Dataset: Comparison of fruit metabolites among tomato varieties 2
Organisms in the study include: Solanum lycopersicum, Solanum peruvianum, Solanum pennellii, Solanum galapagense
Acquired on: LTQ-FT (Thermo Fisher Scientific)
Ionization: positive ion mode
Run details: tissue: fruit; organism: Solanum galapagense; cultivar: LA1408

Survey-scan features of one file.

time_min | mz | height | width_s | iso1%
16.85 | 430.266 | 8.5e4 | 6 | -
16.85 | 438.232 | 4.2e4 | 9 | -
16.85 | 818.410 | 2.6e4 | 20 | -
16.87 | 339.238 | 5.4e4 | 4 | -
16.87 | 204.086 | 1.7e4 | 12 | -
16.89 | 325.149 | 6.5e4 | 7 | -
16.91 | 557.151 | 2.7e4 | 9 | -
16.94 | 543.155 | 7.3e4 | 8 | -
16.94 | 561.165 | 2.9e4 | 8 | -
16.99 | 307.176 | 2.3e4 | 7 | -
17.02 | 380.032 | 9.7e4 | 40 | -
17.02 | 345.154 | 6.0e4 | 7 | -
17.02 | 341.090 | 3.8e4 | 9 | -
17.02 | 810.881 | 7.6e3 | 20 | -
17.05 | 609.270 | 5.5e4 | 45 | 39
17.05 | 266.233 | 2.7e4 | 84 | -
17.05 | 337.176 | 1.8e4 | 7 | -
17.05 | 1103.704 | 1.2e4 | 9 | -
17.05 | 810.936 | 9.6e3 | 14 | -
17.08 | 276.217 | 4.6e4 | 11 | -
17.08 | 387.092 | 3.5e4 | 11 | -
17.08 | 1101.695 | 3.3e4 | 53 | -
17.08 | 407.688 | 2.5e4 | 7 | -
17.08 | 469.354 | 2.3e4 | 29 | -
17.08 | 309.998 | 1.1e4 | 19 | -
17.08 | 609.300 | 8.7e3 | 21 | -
17.11 | 377.042 | 5.0e4 | 38 | -
17.11 | 142.098 | 4.9e4 | 16 | -
17.11 | 810.398 | 2.4e4 | 18 | 90
17.11 | 811.920 | 2.3e4 | 43 | -
17.11 | 818.914 | 1.1e4 | 9 | -
17.14 | 556.139 | 4.6e4 | 8 | -
17.14 | 143.118 | 1.1e4 | 21 | -
17.17 | 549.254 | 9.3e4 | 10 | 22
17.17 | 249.206 | 3.1e4 | 39 | -
17.17 | 337.176 | 2.9e4 | 8 | -
17.17 | 540.947 | 2.6e4 | 15 | -
17.17 | 376.042 | 2.6e4 | 80 | -
17.17 | 235.183 | 2.5e4 | 10 | -
17.21 | 457.223 | 3.0e4 | 10 | -
17.21 | 285.158 | 2.8e4 | 13 | -
17.21 | 474.258 | 2.3e4 | 17 | -
17.21 | 195.088 | 1.1e4 | 28 | -
17.21 | 378.045 | 7.5e3 | 14 | -
17.24 | 142.098 | 6.4e4 | 8 | -
17.24 | 411.112 | 3.0e4 | 14 | -
17.24 | 325.113 | 2.6e4 | 17 | -
17.24 | 1017.018 | 2.4e4 | 8 | -
17.24 | 1118.726 | 2.0e4 | 24 | 73
17.24 | 457.235 | 1.2e4 | 15 | -
17.24 | 207.159 | 1.1e4 | 21 | -
17.27 | 430.224 | 4.2e4 | 10 | -
17.27 | 337.176 | 1.9e4 | 8 | -
17.30 | 678.283 | 7.0e4 | 8 | -
17.30 | 376.046 | 1.0e4 | 16 | -
17.30 | 612.209 | 6.8e3 | 16 | -
17.34 | 161.107 | 5.7e4 | 6 | -
17.34 | 367.197 | 4.2e4 | 8 | -
17.34 | 610.212 | 9.6e3 | 26 | -
17.37 | 357.118 | 5.7e4 | 7 | -
17.37 | 202.131 | 1.7e4 | 10 | -
17.37 | 810.434 | 1.3e4 | 7 | -
17.40 | 401.108 | 2.3e4 | 12 | -
17.43 | 395.280 | 4.4e4 | 8 | -
17.43 | 379.038 | 3.5e4 | 11 | -
17.43 | 1261.792 | 3.0e4 | 12 | 116
17.43 | 144.081 | 2.5e4 | 8 | -
17.45 | 409.306 | 8.3e4 | 10 | -
17.45 | 367.259 | 3.6e4 | 6 | -
17.45 | 202.136 | 1.1e4 | 6 | -
17.45 | 810.935 | 1.0e4 | 22 | -
17.48 | 973.464 | 3.0e4 | 6 | 84
17.51 | 653.208 | 4.4e4 | 6 | -
17.51 | 935.379 | 4.1e4 | 10 | 68
17.51 | 345.118 | 3.5e4 | 8 | -
17.51 | 291.180 | 1.8e4 | 12 | -
17.54 | 403.158 | 3.4e4 | 9 | -
17.54 | 266.232 | 1.7e4 | 9 | -
17.56 | 420.186 | 3.4e4 | 7 | -
17.59 | 543.156 | 5.2e4 | 7 | -
17.59 | 379.039 | 4.9e4 | 12 | -
17.59 | 236.184 | 3.9e4 | 22 | -
17.59 | 668.240 | 3.6e4 | 7 | -
17.59 | 295.102 | 3.2e4 | 7 | -
17.59 | 651.201 | 2.0e4 | 7 | -
17.59 | 406.205 | 1.3e4 | 16 | -
17.62 | 810.900 | 2.0e4 | 14 | -
17.62 | 475.212 | 2.0e4 | 11 | -
17.65 | 307.164 | 6.4e4 | 8 | -
17.65 | 300.108 | 3.0e4 | 7 | -
17.68 | 457.157 | 7.5e4 | 7 | -
17.68 | 610.399 | 7.4e4 | 7 | -
17.68 | 623.318 | 6.4e4 | 7 | -
17.68 | 325.113 | 2.1e4 | 7 | -
17.68 | 742.217 | 1.0e4 | 16 | -
17.71 | 406.169 | 3.0e4 | 23 | -
17.71 | 376.046 | 1.0e4 | 12 | -
17.71 | 380.037 | 8.4e3 | 20 | -
17.71 | 380.042 | 6.3e3 | 12 | -
17.74 | 142.098 | 5.6e4 | 31 | -
17.74 | 294.264 | 2.1e4 | 23 | -
17.77 | 377.042 | 5.1e4 | 19 | -
17.77 | 457.222 | 4.5e4 | 6 | -
17.77 | 760.262 | 3.6e4 | 9 | -
17.77 | 249.206 | 3.1e4 | 15 | -
17.79 | 400.160 | 3.5e4 | 6 | -
17.79 | 699.215 | 2.9e4 | 6 | -
17.79 | 381.036 | 1.9e4 | 41 | -
17.79 | 551.125 | 1.7e4 | 11 | -
17.79 | 308.001 | 1.4e4 | 22 | -
17.79 | 1082.275 | 1.1e4 | 13 | -
17.82 | 355.113 | 4.6e4 | 11 | -
17.82 | 407.156 | 2.0e4 | 8 | -
17.82 | 355.117 | 1.9e4 | 8 | -
17.82 | 380.028 | 1.8e4 | 61 | -
17.82 | 709.184 | 1.8e4 | 10 | -
17.82 | 355.079 | 1.1e4 | 8 | -
17.84 | 1063.298 | 9.3e4 | 10 | 51
17.84 | 356.110 | 8.6e4 | 11 | -
17.84 | 379.039 | 4.9e4 | 13 | -
17.84 | 559.111 | 1.5e4 | 10 | -
17.84 | 736.161 | 1.4e4 | 10 | -
17.84 | 249.209 | 6.7e3 | 13 | -
17.87 | 728.174 | 3.7e4 | 11 | 48
17.87 | 249.206 | 3.5e4 | 72 | -
17.87 | 747.157 | 1.7e4 | 11 | -
17.87 | 355.084 | 1.0e4 | 8 | -
17.87 | 355.124 | 8.5e3 | 8 | -
17.90 | 963.382 | 5.4e4 | 16 | 53
17.90 | 247.118 | 3.3e4 | 8 | -
17.90 | 905.222 | 2.1e4 | 11 | -
17.90 | 372.125 | 2.1e4 | 10 | -
17.93 | 987.968 | 2.7e4 | 16 | -
17.95 | 857.420 | 7.9e4 | 6 | 38
17.95 | 236.184 | 4.0e4 | 9 | -
18.00 | 142.098 | 5.4e4 | 8 | -
18.00 | 335.132 | 5.1e4 | 9 | -
18.00 | 370.171 | 4.8e4 | 9 | -
18.00 | 582.276 | 2.8e4 | 9 | -
18.03 | 492.187 | 3.8e4 | 8 | -
18.03 | 525.219 | 1.7e4 | 5 | -
18.05 | 206.081 | 3.1e4 | 5 | -
18.11 | 327.108 | 7.7e4 | 8 | -
18.11 | 415.124 | 7.0e4 | 8 | -
18.11 | 610.274 | 1.9e4 | 37 | -
18.11 | 469.355 | 1.9e4 | 20 | -
18.11 | 818.915 | 1.3e4 | 14 | -
18.11 | 325.113 | 1.3e4 | 10 | -
18.11 | 195.088 | 1.1e4 | 23 | -
18.15 | 427.218 | 5.6e4 | 12 | -
18.15 | 592.266 | 2.4e4 | 9 | -
18.15 | 378.042 | 2.1e4 | 14 | -
18.15 | 411.114 | 1.9e4 | 8 | -
18.15 | 389.180 | 1.9e4 | 16 | -
18.15 | 811.921 | 1.9e4 | 26 | -
18.15 | 382.030 | 1.3e4 | 20 | -
18.15 | 609.300 | 9.0e3 | 13 | -
18.18 | 540.613 | 3.0e4 | 26 | -
18.18 | 406.208 | 2.8e4 | 16 | -
18.21 | 295.102 | 2.4e4 | 8 | -
18.21 | 235.183 | 2.3e4 | 8 | -
18.21 | 566.238 | 1.1e4 | 17 | -
18.21 | 643.806 | 1.0e4 | 16 | -
18.25 | 400.219 | 9.6e4 | 8 | -
18.25 | 383.187 | 4.7e4 | 8 | -
18.25 | 812.424 | 2.4e4 | 6 | -
18.25 | 1118.728 | 1.6e4 | 12 | -
18.25 | 198.185 | 1.3e4 | 35 | -
18.25 | 1495.798 | 1.3e4 | 16 | -
18.25 | 239.212 | 1.2e4 | 14 | -
18.28 | 569.788 | 8.6e4 | 8 | -
18.28 | 324.208 | 7.9e3 | 12 | -
18.32 | 353.088 | 3.9e4 | 8 | -
18.35 | 716.838 | 9.9e4 | 8 | -
18.35 | 457.156 | 5.6e4 | 24 | -
18.35 | 378.041 | 2.3e4 | 14 | -
18.39 | 265.129 | 7.4e4 | 8 | -
18.39 | 529.242 | 4.3e4 | 10 | -
18.42 | 190.090 | 9.9e4 | 8 | -
18.42 | 644.326 | 8.6e4 | 8 | -
18.45 | 814.448 | 1.0e5 | 14 | -
18.45 | 142.098 | 7.8e4 | 45 | -
18.45 | 619.215 | 6.5e4 | 8 | -
18.45 | 428.195 | 6.5e4 | 8 | -
18.45 | 295.104 | 5.9e4 | 12 | -
18.48 | 919.263 | 5.1e4 | 10 | -
18.48 | 325.114 | 2.9e4 | 28 | -
18.52 | 704.841 | 4.8e4 | 14 | -
18.52 | 624.285 | 2.2e4 | 8 | -
18.55 | 802.367 | 5.8e4 | 10 | -
18.59 | 236.092 | 8.3e4 | 6 | -
18.59 | 445.135 | 8.3e4 | 8 | 16
18.59 | 355.100 | 6.0e4 | 8 | -
18.59 | 225.076 | 5.1e4 | 10 | -
18.59 | 195.065 | 4.5e4 | 6 | -
18.62 | 420.223 | 9.9e4 | 10 | -
18.62 | 373.114 | 2.0e4 | 8 | -
18.62 | 404.156 | 1.9e4 | 8 | -
18.65 | 357.119 | 9.2e4 | 8 | -
18.65 | 198.185 | 1.3e4 | 14 | -
18.69 | 943.421 | 4.8e4 | 8 | 52
18.69 | 235.179 | 3.7e4 | 34 | -
18.69 | 1101.699 | 3.1e4 | 26 | -
18.69 | 469.354 | 2.2e4 | 22 | -
18.69 | 1118.727 | 2.1e4 | 20 | 58
18.69 | 810.884 | 9.6e3 | 14 | -
18.72 | 294.264 | 2.0e4 | 25 | -
18.72 | 295.103 | 1.0e4 | 8 | -
18.76 | 1432.664 | 6.1e4 | 8 | 77
18.76 | 540.947 | 3.6e4 | 24 | -
18.76 | 597.182 | 2.6e4 | 8 | -
18.76 | 619.208 | 1.5e4 | 16 | -
18.79 | 459.217 | 8.4e4 | 8 | -
18.79 | 266.233 | 2.9e4 | 82 | -
18.79 | 811.922 | 2.6e4 | 23 | -
18.79 | 770.434 | 1.7e4 | 8 | -
18.79 | 613.795 | 1.7e4 | 11 | -
18.82 | 818.414 | 1.2e4 | 14 | -
18.82 | 207.159 | 9.3e3 | 20 | -
18.86 | 609.270 | 5.7e4 | 24 | 40
18.86 | 540.613 | 3.7e4 | 20 | -
18.86 | 536.228 | 2.5e4 | 8 | -
18.89 | 379.039 | 5.2e4 | 56 | -
18.89 | 810.901 | 2.0e4 | 40 | -
18.89 | 239.212 | 1.6e4 | 22 | -
18.89 | 610.262 | 9.0e3 | 12 | -
18.93 | 811.421 | 7.4e4 | 30 | -
18.93 | 376.034 | 4.8e4 | 30 | -
19.01 | 756.463 | 5.7e4 | 6 | -
19.01 | 606.808 | 4.6e4 | 6 | -
19.01 | 376.046 | 1.1e4 | 28 | -
19.06 | 652.412 | 6.9e4 | 11 | -
19.06 | 743.232 | 4.5e4 | 10 | -
19.06 | 743.250 | 2.0e4 | 12 | -
19.06 | 1271.558 | 1.4e4 | 11 | -
19.09 | 636.297 | 2.1e4 | 10 | -
19.12 | 411.115 | 7.8e4 | 7 | -
19.12 | 901.431 | 5.7e4 | 6 | 159
19.12 | 814.440 | 3.5e4 | 11 | -
19.15 | 353.146 | 6.0e4 | 8 | -
19.15 | 977.492 | 4.1e4 | 8 | -
19.15 | 610.274 | 1.6e4 | 8 | -
19.15 | 619.199 | 9.8e3 | 17 | -
19.19 | 266.233 | 2.1e4 | 16 | -
19.22 | 380.034 | 7.5e4 | 26 | -
19.28 | 832.358 | 1.0e5 | 8 | -
19.28 | 619.212 | 8.6e4 | 17 | -
19.28 | 650.815 | 3.6e4 | 10 | -
19.32 | 142.098 | 1.0e5 | 6 | -
19.35 | 420.223 | 7.0e4 | 8 | -
19.44 | 295.103 | 9.8e4 | 24 | -
19.44 | 1270.379 | 8.1e4 | 7 | -
19.47 | 554.773 | 8.3e4 | 12 | -
19.58 | 976.520 | 7.4e4 | 20 | -
19.71 | 811.427 | 5.9e4 | 12 | -
19.77 | 780.737 | 7.5e4 | 12 | -
19.77 | 450.359 | 5.8e4 | 11 | -
19.77 | 432.350 | 5.3e4 | 11 | -
19.81 | 458.161 | 5.2e4 | 18 | -
19.81 | 543.792 | 4.1e4 | 9 | -
19.81 | 612.432 | 3.7e4 | 6 | -
19.81 | 728.194 | 2.3e4 | 9 | -
19.81 | 810.394 | 1.4e4 | 16 | -
19.85 | 249.207 | 2.7e4 | 29 | -
19.88 | 266.233 | 2.7e4 | 25 | -
19.95 | 976.518 | 4.6e4 | 6 | -
19.98 | 236.184 | 4.9e4 | 21 | -
19.98 | 376.035 | 4.8e4 | 27 | -
20.01 | 1102.713 | 1.5e4 | 9 | -
20.07 | 1064.543 | 4.2e4 | 7 | -
20.09 | 432.350 | 2.7e4 | 8 | -
20.09 | 612.194 | 2.1e4 | 10 | -
20.12 | 594.392 | 9.7e4 | 8 | 42
20.15 | 444.754 | 3.4e4 | 8 | -
20.17 | 534.797 | 3.0e4 | 8 | -
20.17 | 594.421 | 1.0e4 | 15 | -
20.17 | 612.210 | 7.2e3 | 12 | -
20.20 | 533.261 | 6.2e4 | 7 | -
20.23 | 578.407 | 7.4e4 | 12 | -
20.23 | 249.206 | 3.2e4 | 40 | -
20.23 | 1034.526 | 3.0e4 | 5 | 39
20.23 | 518.283 | 2.6e4 | 7 | -
20.26 | 976.515 | 6.0e4 | 7 | -
20.26 | 369.119 | 3.6e4 | 8 | -
20.26 | 636.811 | 1.6e4 | 10 | -
20.28 | 635.808 | 6.9e4 | 19 | 59
20.28 | 540.948 | 3.8e4 | 30 | -
20.28 | 325.113 | 1.2e4 | 14 | -
20.28 | 207.159 | 1.2e4 | 21 | -
20.28 | 380.037 | 9.7e3 | 19 | -
20.31 | 814.461 | 5.6e4 | 21 | 44
20.31 | 541.282 | 1.5e4 | 14 | -
20.31 | 224.186 | 1.1e4 | 19 | -
20.31 | 143.118 | 1.1e4 | 19 | -
20.34 | 236.184 | 5.0e4 | 13 | -
20.34 | 811.922 | 2.3e4 | 27 | -
20.34 | 469.355 | 2.0e4 | 23 | -
20.34 | 810.399 | 1.9e4 | 22 | 128
20.34 | 1118.728 | 1.7e4 | 19 | -
20.34 | 195.088 | 1.3e4 | 33 | -
20.34 | 198.185 | 1.3e4 | 19 | -
20.34 | 635.796 | 8.1e3 | 21 | -
20.37 | 610.287 | 9.8e4 | 30 | -
20.37 | 609.293 | 2.2e4 | 17 | -
20.37 | 1270.613 | 2.1e4 | 27 | 79
20.37 | 239.212 | 1.3e4 | 24 | -
20.40 | 576.390 | 8.7e4 | 7 | -
20.40 | 516.773 | 8.7e4 | 7 | -
20.40 | 503.192 | 6.0e4 | 9 | -
20.40 | 379.040 | 5.1e4 | 56 | -
20.40 | 540.613 | 5.1e4 | 25 | -
20.40 | 473.202 | 3.0e4 | 7 | -
20.40 | 294.264 | 1.5e4 | 18 | -
20.43 | 811.422 | 6.2e4 | 38 | -
20.43 | 377.042 | 5.5e4 | 41 | -
20.43 | 796.451 | 1.0e4 | 11 | -
20.46 | 810.383 | 1.2e4 | 17 | -
20.49 | 308.001 | 1.3e4 | 15 | -
20.52 | 1050.555 | 1.0e5 | 8 | 50
20.52 | 525.779 | 9.5e4 | 8 | -
20.52 | 594.404 | 6.6e4 | 8 | -
20.59 | 517.789 | 7.6e4 | 6 | -
20.59 | 1034.526 | 3.0e4 | 6 | -
20.65 | 841.358 | 5.0e4 | 13 | -
20.65 | 798.470 | 3.4e4 | 15 | -
20.68 | 142.098 | 8.1e4 | 36 | -
20.68 | 1215.619 | 7.3e4 | 7 | -
20.68 | 563.296 | 6.0e4 | 9 | -
20.68 | 380.036 | 4.1e4 | 12 | -
20.71 | 295.103 | 6.6e4 | 16 | -
20.71 | 457.150 | 4.7e4 | 17 | -
20.71 | 325.114 | 2.9e4 | 19 | -
20.71 | 457.165 | 9.0e3 | 22 | -
20.82 | 266.233 | 3.4e4 | 32 | -
20.85 | 479.104 | 9.9e4 | 8 | -
20.85 | 538.142 | 9.4e4 | 8 | -
20.85 | 515.117 | 8.7e4 | 8 | -
20.85 | 497.107 | 7.5e4 | 8 | -
20.85 | 290.088 | 4.6e4 | 12 | -
20.85 | 959.405 | 4.5e4 | 10 | -
20.85 | 1373.630 | 4.2e4 | 10 | -
20.85 | 368.152 | 3.2e4 | 8 | -
20.85 | 461.094 | 2.9e4 | 8 | -
20.85 | 381.036 | 2.5e4 | 68 | -
20.85 | 380.028 | 2.1e4 | 80 | -
20.85 | 198.185 | 1.7e4 | 20 | -
20.88 | 142.098 | 8.3e4 | 8 | -
20.88 | 381.172 | 4.5e4 | 8 | -
20.88 | 363.165 | 3.3e4 | 8 | -
20.88 | 985.983 | 2.2e4 | 18 | -
20.88 | 256.581 | 2.0e4 | 10 | -
20.91 | 854.381 | 2.0e4 | 8 | -
20.91 | 207.159 | 1.9e4 | 14 | -
20.95 | 561.772 | 8.6e4 | 6 | -
20.95 | 666.387 | 7.7e4 | 10 | -
20.95 | 1357.572 | 4.6e4 | 10 | 61
20.95 | 1495.792 | 2.2e4 | 18 | -
20.95 | 610.214 | 8.7e3 | 10 | -
20.98 | 377.042 | 5.9e4 | 40 | -
20.98 | 517.782 | 1.4e4 | 24 | -
21.01 | 1375.582 | 7.4e4 | 6 | 90
21.01 | 651.376 | 7.3e4 | 8 | -
21.01 | 1033.529 | 4.1e4 | 10 | -
21.01 | 1213.590 | 3.7e4 | 8 | -
21.01 | 707.298 | 2.2e4 | 10 | -
21.01 | 680.819 | 1.8e4 | 10 | -
21.01 | 295.103 | 1.7e4 | 10 | -
21.05 | 1368.152 | 5.6e4 | 10 | -
21.05 | 1368.657 | 4.2e4 | 6 | -
21.05 | 249.206 | 3.7e4 | 20 | -
21.05 | 1368.087 | 1.9e4 | 8 | -
21.05 | 143.118 | 1.3e4 | 24 | -
21.08 | 266.233 | 3.0e4 | 23 | -
21.12 | 1359.585 | 9.3e4 | 10 | 76
21.12 | 741.446 | 9.0e4 | 12 | 32
21.12 | 142.098 | 7.5e4 | 8 | -
21.12 | 1360.154 | 4.3e4 | 8 | -
21.12 | 708.306 | 2.2e4 | 10 | -
21.12 | 294.264 | 1.5e4 | 43 | -
21.15 | 951.485 | 7.4e4 | 10 | -
21.15 | 619.210 | 5.0e4 | 24 | -
21.15 | 680.830 | 3.2e4 | 14 | -
21.15 | 1359.534 | 1.8e4 | 16 | -
21.15 | 741.428 | 7.5e3 | 10 | -
21.18 | 592.386 | 6.7e4 | 10 | -
21.18 | 379.039 | 5.6e4 | 35 | -
21.18 | 511.304 | 2.7e4 | 8 | -
21.18 | 195.088 | 1.6e4 | 14 | -
21.22 | 1048.503 | 2.0e4 | 8 | -
21.22 | 811.402 | 1.2e4 | 18 | -
21.25 | 1024.410 | 8.8e4 | 7 | -
21.25 | 1024.160 | 8.7e4 | 7 | -
21.25 | 457.156 | 7.9e4 | 26 | 24
21.25 | 625.179 | 6.7e4 | 7 | -
21.25 | 1024.911 | 4.8e4 | 7 | -
21.25 | 532.296 | 3.6e4 | 5 | -
21.25 | 258.243 | 3.0e4 | 9 | -
21.25 | 1227.613 | 2.0e4 | 8 | -
21.25 | 457.150 | 1.5e4 | 29 | -
21.28 | 1028.513 | 8.1e4 | 7 | 49
